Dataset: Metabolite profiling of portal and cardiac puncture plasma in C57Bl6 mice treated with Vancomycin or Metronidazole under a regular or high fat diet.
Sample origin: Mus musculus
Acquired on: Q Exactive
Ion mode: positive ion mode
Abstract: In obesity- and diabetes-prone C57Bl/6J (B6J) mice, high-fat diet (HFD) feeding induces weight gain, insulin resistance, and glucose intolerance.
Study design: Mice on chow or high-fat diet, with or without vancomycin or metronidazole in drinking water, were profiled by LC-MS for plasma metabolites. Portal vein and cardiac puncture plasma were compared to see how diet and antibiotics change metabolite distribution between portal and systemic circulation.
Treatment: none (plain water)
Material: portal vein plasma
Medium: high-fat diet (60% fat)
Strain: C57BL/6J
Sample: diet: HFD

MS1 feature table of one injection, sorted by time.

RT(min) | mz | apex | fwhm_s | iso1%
1.86 | 242.137 | 2.0e6 | 5 | -
1.86 | 310.059 | 6.5e5 | 4 | -
1.86 | 192.137 | 6.0e5 | 2 | -
1.86 | 480.210 | 3.6e5 | 2 | -
1.86 | 345.188 | 2.9e5 | 1 | -
1.86 | 300.186 | 2.5e5 | 5 | -
1.86 | 263.126 | 2.4e5 | 5 | -
1.86 | 286.199 | 1.8e5 | 3 | -
1.87 | 336.235 | 1.8e6 | 3 | 19
1.87 | 243.194 | 6.1e5 | 5 | -
1.87 | 111.043 | 5.5e5 | 3 | -
1.87 | 129.054 | 5.3e5 | 2 | -
1.87 | 131.533 | 4.9e5 | 6 | -
1.87 | 111.080 | 3.0e5 | 2 | -
1.87 | 147.064 | 3.0e5 | 2 | -
1.87 | 304.210 | 2.5e6 | 3 | 13
1.87 | 137.059 | 1.9e6 | 5 | -
1.87 | 239.126 | 1.4e6 | 8 | 24
1.87 | 250.163 | 9.7e5 | 2 | -
1.87 | 137.095 | 9.5e5 | 12 | -
1.87 | 214.106 | 8.3e5 | 3 | -
1.87 | 163.074 | 7.6e5 | 5 | -
1.87 | 181.085 | 6.6e5 | 3 | -
1.87 | 378.355 | 6.2e5 | 3 | -
1.87 | 127.075 | 5.8e5 | 3 | -
1.87 | 109.064 | 5.5e5 | 2 | -
1.87 | 345.152 | 4.9e5 | 2 | -
1.87 | 442.203 | 4.2e5 | 1 | -
1.87 | 207.100 | 3.9e5 | 4 | -
1.87 | 282.028 | 3.9e5 | 3 | -
1.87 | 356.130 | 3.6e5 | 2 | -
1.87 | 538.215 | 2.7e5 | 3 | -
1.87 | 639.774 | 2.5e5 | 6 | -
1.87 | 342.195 | 2.4e5 | 2 | -
1.87 | 101.059 | 2.1e5 | 6 | -
1.87 | 524.236 | 1.9e5 | 2 | -
1.88 | 81.069 | 7.3e5 | 4 | -
1.88 | 255.120 | 5.9e5 | 3 | -
1.88 | 596.254 | 5.5e5 | 3 | -
1.88 | 347.313 | 5.2e5 | 2 | -
1.88 | 212.091 | 4.4e5 | 2 | -
1.88 | 380.189 | 4.0e5 | 3 | -
1.88 | 354.334 | 3.8e5 | 2 | -
1.88 | 221.077 | 3.5e5 | 1 | -
1.88 | 376.136 | 2.3e5 | 2 | -
1.88 | 244.153 | 2.3e6 | 3 | 16
1.88 | 190.106 | 1.3e6 | 2 | -
1.88 | 183.101 | 1.2e6 | 9 | -
1.88 | 364.340 | 1.0e6 | 3 | 30
1.88 | 625.260 | 5.1e5 | 5 | 47
1.88 | 501.303 | 4.3e5 | 4 | -
1.88 | 191.163 | 3.6e5 | 2 | -
1.88 | 70.010 | 3.3e5 | 2 | -
1.88 | 217.142 | 3.3e5 | 1 | -
1.88 | 333.188 | 2.5e5 | 3 | -
1.88 | 455.260 | 2.4e5 | 2 | -
1.88 | 248.148 | 2.2e6 | 4 | 9
1.88 | 285.168 | 2.0e6 | 7 | 19
1.88 | 113.059 | 1.8e6 | 4 | -
1.88 | 155.106 | 1.4e6 | 8 | -
1.88 | 279.017 | 1.4e6 | 4 | -
1.88 | 205.121 | 8.0e5 | 2 | -
1.88 | 121.064 | 7.7e5 | 4 | -
1.88 | 492.210 | 7.0e5 | 3 | 47
1.88 | 375.143 | 6.8e5 | 3 | -
1.88 | 251.162 | 4.1e5 | 5 | -
1.88 | 441.245 | 3.6e5 | 4 | -
1.88 | 373.219 | 3.4e5 | 3 | -
1.88 | 95.049 | 3.4e5 | 3 | -
1.88 | 219.100 | 3.1e5 | 2 | -
1.88 | 71.794 | 3.0e5 | 2 | -
1.88 | 415.266 | 2.7e5 | 1 | -
1.88 | 476.282 | 2.2e5 | 2 | -
1.89 | 141.054 | 2.5e6 | 3 | -
1.89 | 167.069 | 1.4e6 | 5 | -
1.89 | 209.116 | 1.2e6 | 8 | -
1.89 | 149.059 | 1.2e6 | 3 | -
1.89 | 350.324 | 8.0e5 | 2 | -
1.89 | 219.122 | 7.5e5 | 4 | -
1.89 | 325.116 | 7.1e5 | 5 | 17
1.89 | 249.204 | 7.0e5 | 2 | -
1.89 | 226.106 | 6.4e5 | 3 | -
1.89 | 220.059 | 4.4e5 | 2 | -
1.89 | 224.091 | 3.9e5 | 2 | -
1.89 | 93.069 | 2.9e5 | 3 | -
1.89 | 400.156 | 2.8e5 | 2 | -
1.89 | 432.257 | 2.7e5 | 1 | -
1.89 | 316.209 | 2.4e5 | 2 | -
1.89 | 595.251 | 1.4e6 | 3 | -
1.89 | 158.153 | 1.4e6 | 2 | -
1.89 | 319.282 | 9.2e5 | 2 | -
1.89 | 631.271 | 8.2e5 | 3 | -
1.89 | 256.116 | 7.0e5 | 3 | -
1.89 | 361.173 | 6.5e5 | 3 | -
1.89 | 352.318 | 6.3e5 | 2 | 22
1.89 | 165.090 | 6.2e5 | 3 | -
1.89 | 211.095 | 6.0e5 | 6 | -
1.89 | 74.096 | 4.9e5 | 3 | -
1.89 | 159.942 | 3.1e5 | 7 | -
1.89 | 130.060 | 2.6e5 | 3 | -
